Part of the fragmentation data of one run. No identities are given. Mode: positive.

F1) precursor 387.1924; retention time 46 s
LARGE [>40%] | 331.1306; 370.1819; 387.1935
MEDIUM [10-40%] | 175.0150; 313.1203; 314.1223
SMALL [<10%] | 83.0516; 227.0458; 231.0768; 257.0577; 258.0634; 275.0694; 369.1835

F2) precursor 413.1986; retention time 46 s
LARGE [>40%] | 133.0647; 413.1944
MEDIUM [10-40%] | 263.1277; 279.1209; 377.1931; 396.3036
SMALL [<10%] | 89.0627; 91.0548; 105.0686; 105.0968; 107.0890; 111.0523; 119.0861; 123.1252; 129.0543; 133.0864; 135.0795; 151.0727; 157.1034; 175.0157; 175.1539; 177.1150; 199.1116; 284.1782; 335.1835; 378.2272; 395.1985; 396.3292

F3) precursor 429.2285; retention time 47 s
LARGE [>40%] | 119.0858; 429.2286
MEDIUM [10-40%] | 133.1003; 313.1180; 369.1837
SMALL [<10%] | 83.0510; 105.0719; 133.0701; 149.0999; 208.1499; 291.1678; 309.1718; 312.1212; 369.0053; 411.2818

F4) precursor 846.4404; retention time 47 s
LARGE [>40%] | 415.2108
MEDIUM [10-40%] | 432.2374; 846.4411
SMALL [<10%] | 119.0861; 135.0808; 281.1385

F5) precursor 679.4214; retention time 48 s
LARGE [>40%] | 359.1950; 679.4224
MEDIUM [10-40%] | 341.1797; 453.1628; 661.4156
SMALL [<10%] | 377.1996; 415.2063; 437.1811; 557.1427; 643.4025; 661.3809

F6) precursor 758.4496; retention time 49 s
LARGE [>40%] | 437.1927; 438.1955
SMALL [<10%] | 343.2231; 344.2288; 415.2114

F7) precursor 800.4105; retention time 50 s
LARGE [>40%] | 369.1814; 415.2110
MEDIUM [10-40%] | 119.0856; 313.1201; 386.2092; 432.2380; 800.4106
SMALL [<10%] | 135.0802; 281.1375; 453.1647; 454.1702

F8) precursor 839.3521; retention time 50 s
LARGE [>40%] | 425.1473; 453.1654
MEDIUM [10-40%] | 839.3519
SMALL [<10%] | 454.1762; 455.1674; 779.3923

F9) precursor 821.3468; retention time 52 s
LARGE [>40%] | 437.1930; 453.1655
MEDIUM [10-40%] | 407.1362; 407.1825
SMALL [<10%] | 821.3401

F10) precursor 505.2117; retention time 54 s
LARGE [>40%] | 337.0239; 393.0859; 449.1486
SMALL [<10%] | 119.0839; 175.0162; 341.1715; 341.1947; 341.2289; 359.1953; 367.1889; 385.2062; 408.3296; 423.1427; 487.3932; 488.2694; 505.2086

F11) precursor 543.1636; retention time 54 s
LARGE [>40%] | 487.1039; 543.1653
MEDIUM [10-40%] | 470.1201; 526.1821
SMALL [<10%] | 184.0723; 185.0767; 414.0541; 437.1907; 469.1190; 483.1661; 525.3143

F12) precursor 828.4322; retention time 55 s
LARGE [>40%] | 397.2017; 414.2278
MEDIUM [10-40%] | 119.0856; 263.1275; 415.2119; 432.2395; 828.4257
SMALL [<10%] | 135.0809; 247.1308; 324.2544; 395.9337; 416.2256; 423.1603; 437.1954; 454.1678; 460.2737; 471.1188

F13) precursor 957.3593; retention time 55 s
LARGE [>40%] | 453.1676
MEDIUM [10-40%] | 543.1670; 957.3724
SMALL [<10%] | 487.1056

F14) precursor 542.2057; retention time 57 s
LARGE [>40%] | 184.0731; 469.1161; 525.1783
MEDIUM [10-40%] | 104.1076; 413.0553; 524.3104; 542.2031
SMALL [<10%] | 86.0979; 124.9994; 337.0251

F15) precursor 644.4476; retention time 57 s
LARGE [>40%] | 230.2472
MEDIUM [10-40%] | 644.4491
SMALL [<10%] | 627.1854

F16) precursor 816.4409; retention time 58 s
LARGE [>40%] | 251.1284; 385.2010; 415.2072; 432.2347; 439.2461; 474.2867
MEDIUM [10-40%] | 119.0860; 261.1120; 263.1277; 397.2063; 399.1971; 402.2265; 457.2547
SMALL [<10%] | 119.1010; 133.0644; 135.0806; 281.1401; 323.1802; 401.1990; 418.2605; 418.3297; 437.1911; 438.1986; 449.1531; 453.1697; 474.1310; 495.2168; 522.2268

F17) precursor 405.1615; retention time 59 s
LARGE [>40%] | 349.0983; 405.1622
MEDIUM [10-40%] | 133.0620; 175.0130; 187.1076; 293.0313; 337.1764; 388.1895
SMALL [<10%] | 105.0685; 119.0877; 129.0607; 134.0646; 135.0701; 136.0775; 159.1110; 227.0482; 241.0250; 252.1338; 253.1343; 254.1346; 259.0297; 267.1180; 271.1508; 300.9654; 331.1512; 345.2151; 345.2470; 388.2668

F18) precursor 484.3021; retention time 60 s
LARGE [>40%] | 484.3060
MEDIUM [10-40%] | 88.1134
SMALL [<10%] | 83.0883; 88.0780; 89.0594; 100.1126; 100.1252; 102.1314; 133.0659; 133.0864; 185.1582; 186.2185; 239.1462; 251.1286; 263.1332; 283.1718; 327.2014; 346.2156; 364.2174; 411.2640; 415.0407; 424.2417; 449.3372; 449.3705; 466.3646; 467.3210; 467.3621; 467.3861

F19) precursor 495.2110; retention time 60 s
LARGE [>40%] | 495.2136
MEDIUM [10-40%] | 184.0742
SMALL [<10%] | 125.0014; 185.0781; 374.9382; 433.1275; 435.1419; 435.1706; 437.1752; 477.3231

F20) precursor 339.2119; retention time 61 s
LARGE [>40%] | 98.9756; 158.9954; 219.0176; 219.0506; 304.2320
MEDIUM [10-40%] | 55.0592; 118.0803; 119.0863; 129.0716; 134.1074; 177.0073; 202.1332; 219.1387; 220.1325; 227.0450; 237.0275; 256.9608; 258.1906; 268.2150; 278.9532; 279.0737; 279.2020; 283.1055; 322.1823; 322.2637
SMALL [<10%] | 132.0876; 176.1494; 279.0419

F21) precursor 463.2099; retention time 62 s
LARGE [>40%] | 403.1960; 445.3221; 463.2122
MEDIUM [10-40%] | 59.0652; 217.1649; 227.0177; 325.1937; 342.0229; 403.2346; 433.1941
SMALL [<10%] | 365.1577; 428.2344

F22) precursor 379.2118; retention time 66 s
LARGE [>40%] | 214.9532
MEDIUM [10-40%] | 149.0239; 154.9321; 172.9433; 232.9635; 256.9657; 258.9377; 258.9621; 274.9766; 275.0107; 319.0132; 319.1473
SMALL [<10%] | 100.1102; 101.0624; 133.0653; 144.0930; 165.0928; 187.1188; 196.9441; 207.1115; 214.9756; 232.9779; 256.9996; 276.9792; 300.9894; 344.1283; 361.2345; 362.2358

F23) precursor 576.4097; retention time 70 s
LARGE [>40%] | 576.4115
MEDIUM [10-40%] | 277.2150; 559.3842
SMALL [<10%] | 57.0739; 104.1094; 133.0846; 184.0736; 184.0819; 233.1915; 266.0629; 279.1586; 280.1563; 281.1736; 310.2504; 321.2533; 447.2537; 447.2627; 476.3175; 479.3904; 515.3611; 516.2949; 517.2388; 517.2757; 518.3170; 518.3378; 558.3160; 568.3418; 574.5648

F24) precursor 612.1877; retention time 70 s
LARGE [>40%] | 595.1577; 612.1891
MEDIUM [10-40%] | 279.1134; 335.1776; 539.1027
SMALL [<10%] | 223.0524; 271.2044; 483.0329; 565.1448

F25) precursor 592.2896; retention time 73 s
LARGE [>40%] | 592.2981
MEDIUM [10-40%] | 533.2587
SMALL [<10%] | 104.1092; 119.0864; 184.0692; 279.1581; 293.1743; 417.1697; 429.1747; 429.1849; 447.1810; 450.1510; 473.1887; 473.2115; 476.2458; 494.3094; 512.4112; 532.1758; 532.2583; 532.2803; 534.2762; 542.3068; 562.2947; 575.2515; 590.3826; 590.4238

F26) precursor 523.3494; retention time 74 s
LARGE [>40%] | 523.3434
MEDIUM [10-40%] | 184.0723; 185.0760; 186.0766
SMALL [<10%] | 86.0986; 104.1086; 105.1108; 106.1130; 125.0005; 187.0817; 337.0210; 338.0388; 393.0844; 393.1050; 394.0830; 450.1532; 464.2054; 467.2634; 505.3188; 505.3434; 506.2351

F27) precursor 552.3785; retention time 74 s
LARGE [>40%] | 494.3226
MEDIUM [10-40%] | 184.0743; 552.3708
SMALL [<10%] | 104.1073; 105.1100; 274.2704; 455.2054; 476.3102; 479.1944; 522.7810; 544.3439

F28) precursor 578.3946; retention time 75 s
LARGE [>40%] | 520.3381
MEDIUM [10-40%] | 184.0721; 578.3911
SMALL [<10%] | 502.3285

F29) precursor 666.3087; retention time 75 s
LARGE [>40%] | 666.3011
MEDIUM [10-40%] | 367.1913; 520.3398; 550.2610; 606.2870
SMALL [<10%] | 104.1082; 184.0719; 277.2174; 294.0556; 423.2131; 458.1815; 503.1858; 544.3413; 547.2147; 566.3143; 664.1631

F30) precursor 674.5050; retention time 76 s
LARGE [>40%] | 674.5002
MEDIUM [10-40%] | 503.3043; 657.3222
SMALL [<10%] | 89.0615; 117.0960; 124.9954; 133.0867; 175.0986; 177.1115; 184.0673; 397.2461; 433.1566; 511.1547; 544.2079; 545.1796; 570.2844; 614.2640; 656.3065; 657.3458; 657.4871; 672.3208

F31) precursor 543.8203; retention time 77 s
LARGE [>40%] | 184.0730
MEDIUM [10-40%] | 104.1079; 526.3281
SMALL [<10%] | 86.0974; 124.9997; 258.1093; 484.2517; 543.8272

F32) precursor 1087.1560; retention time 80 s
LARGE [>40%] | 1087.1569
MEDIUM [10-40%] | 544.3386
SMALL [<10%] | 104.1078; 184.0715; 483.2498; 507.2497; 508.2509; 520.3401; 526.3292; 542.3159; 543.3214; 558.3561; 566.3114; 566.3336; 567.3207; 568.3395; 647.4232; 647.4489; 815.4951; 1063.6353; 1063.6699; 1063.7002; 1064.6639; 1064.6973; 1083.1544; 1083.6318; 1084.2246; 1085.6464

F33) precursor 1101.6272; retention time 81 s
LARGE [>40%] | 1101.6218
MEDIUM [10-40%] | 558.2953; 582.2933
SMALL [<10%] | 104.1069; 499.2210; 523.2286; 542.3237; 544.3436; 566.3150; 1070.6427; 1083.6534; 1098.0920

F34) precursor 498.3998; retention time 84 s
LARGE [>40%] | 184.0730; 185.0756
MEDIUM [10-40%] | 186.0767; 327.1993; 480.3358; 498.3928
SMALL [<10%] | 86.0963; 89.0621; 125.0000; 127.0039; 133.0854; 177.1110; 315.2787; 481.3714

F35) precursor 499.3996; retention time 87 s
LARGE [>40%] | 184.0733; 185.0771; 186.0782
MEDIUM [10-40%] | 187.0818; 481.3361; 499.4005
SMALL [<10%] | 86.0989; 125.0009; 127.0055; 327.1985; 327.2821; 443.2748; 481.3058; 482.3765; 496.3448

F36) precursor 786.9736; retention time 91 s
LARGE [>40%] | 786.9794
SMALL [<10%] | 86.0989; 104.1071; 184.0716; 185.0817; 459.2385; 496.3423; 497.3449; 502.3518; 506.7409; 515.3124; 518.2993; 518.3195; 534.2889; 535.3214; 539.3096; 544.3209; 544.3505; 558.7987; 611.2221; 755.4745; 755.5075

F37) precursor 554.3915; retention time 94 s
LARGE [>40%] | 496.3386
MEDIUM [10-40%] | 184.0730; 554.3892
SMALL [<10%] | 104.1073; 478.3274

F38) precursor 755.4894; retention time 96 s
LARGE [>40%] | 496.3388; 518.3199; 755.4899
MEDIUM [10-40%] | 459.2440; 497.3448; 519.3230
SMALL [<10%] | 104.1075; 184.0725; 313.2748; 386.0735; 460.2491; 478.3288; 479.3317; 507.8186; 510.3470; 642.2986

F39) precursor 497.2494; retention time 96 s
LARGE [>40%] | 184.0730; 185.0760; 479.3319
MEDIUM [10-40%] | 104.1081; 105.1112; 124.9998; 314.2765
SMALL [<10%] | 60.0837; 86.0979; 87.1006; 166.0620; 258.1096; 259.1122; 313.2739; 420.2586

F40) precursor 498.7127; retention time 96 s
LARGE [>40%] | 184.0733; 185.0763; 480.3338
MEDIUM [10-40%] | 104.1077; 105.1109; 186.0775
SMALL [<10%] | 60.0823; 86.0977; 87.1013; 106.1117; 124.9998; 127.0035; 313.2740; 314.2779; 315.2788; 421.2605; 478.3269; 496.7508

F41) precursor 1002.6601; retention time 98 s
LARGE [>40%] | 1002.6565
MEDIUM [10-40%] | 991.6709
SMALL [<10%] | 104.1073; 184.0745; 459.2418; 478.3301; 496.3379; 497.3412; 506.3640; 510.3530; 518.3191; 754.9839; 924.5547; 992.6747; 999.4292; 999.6522

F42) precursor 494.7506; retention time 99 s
LARGE [>40%] | 104.1078; 184.0711; 478.3265
MEDIUM [10-40%] | 431.1695; 435.1878
SMALL [<10%] | 86.0984

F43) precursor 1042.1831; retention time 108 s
LARGE [>40%] | 1042.1775
SMALL [<10%] | 104.1078; 184.0765; 496.3297; 510.3425; 522.3544; 523.3530; 544.3428; 940.9182; 1017.6700; 1018.6995; 1032.6960; 1039.6650; 1040.6165; 1040.6687

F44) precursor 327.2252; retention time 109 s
LARGE [>40%] | 327.2205
SMALL [<10%] | 57.0767; 67.0584; 77.0404; 98.9829; 119.0858; 121.0915; 128.0637; 149.0438; 152.0615; 153.0790; 168.0518; 168.0703; 175.0596; 183.0695; 215.0219; 215.0323; 228.0945; 229.1017; 233.0363; 251.0553; 291.1873; 309.2060; 309.2780; 310.2492

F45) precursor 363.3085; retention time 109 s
LARGE [>40%] | 195.1219; 303.2161; 363.3040
MEDIUM [10-40%] | 89.0614; 133.0872; 203.1550; 321.2237; 321.2473
SMALL [<10%] | 59.0707; 67.0579; 107.0708; 151.0969; 172.9883; 177.1075; 177.1214; 196.1654; 242.9962; 299.1866; 328.2589; 345.1833; 346.2763

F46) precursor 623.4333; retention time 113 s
LARGE [>40%] | 343.1944
MEDIUM [10-40%] | 184.0735
SMALL [<10%] | 185.0750; 361.2034; 522.3510

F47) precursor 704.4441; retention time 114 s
LARGE [>40%] | 704.4468
MEDIUM [10-40%] | 184.0732; 504.3089; 505.3116; 646.4041
SMALL [<10%] | 89.0616; 133.0864; 134.0901; 135.0896; 177.1100; 178.1156; 221.1396; 416.2592; 460.2876; 461.2862; 485.2609; 503.3006; 503.3234; 510.3607; 552.3175; 584.2661; 584.4553; 644.3164; 645.3168; 645.4266; 686.4258; 687.5139

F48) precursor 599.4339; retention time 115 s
LARGE [>40%] | 319.1946; 599.4330
MEDIUM [10-40%] | 337.2059
SMALL [<10%] | 512.3617; 526.2893

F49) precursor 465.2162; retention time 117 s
LARGE [>40%] | 235.1491; 331.1470
MEDIUM [10-40%] | 197.0726; 220.1259; 223.1485; 237.1641; 281.1090; 313.1385; 465.2168
SMALL [<10%] | 119.0867; 129.0759; 131.0847; 133.0741; 149.0505; 165.0424; 165.0539; 167.0646; 195.1178; 207.1165; 209.1363; 213.0513; 222.1364; 225.0660; 236.1599; 299.1226; 319.1950; 448.2263

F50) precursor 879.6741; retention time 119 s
LARGE [>40%] | 548.3144; 549.3135; 861.5350
MEDIUM [10-40%] | 184.0740; 319.1938; 510.3573; 532.3323; 533.3361; 599.4346; 843.5405
SMALL [<10%] | 104.1070; 185.0742; 337.2053; 458.7572; 459.2557; 489.2407; 490.2260; 490.2482; 493.2760; 548.3599; 549.3480; 549.3813; 707.9606; 729.4586; 820.4846; 843.5112; 862.4957; 879.6843

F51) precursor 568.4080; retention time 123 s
LARGE [>40%] | 510.3545
MEDIUM [10-40%] | 184.0730; 568.4058
SMALL [<10%] | 104.1073; 492.3448

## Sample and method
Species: Rattus norvegicus
This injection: time: 52 weeks of diet; material: plasma; genotype: low capacity runner; method: reversed phase LC-QTOF; feeding state: Fed; treatment: ad libitum feeding
Data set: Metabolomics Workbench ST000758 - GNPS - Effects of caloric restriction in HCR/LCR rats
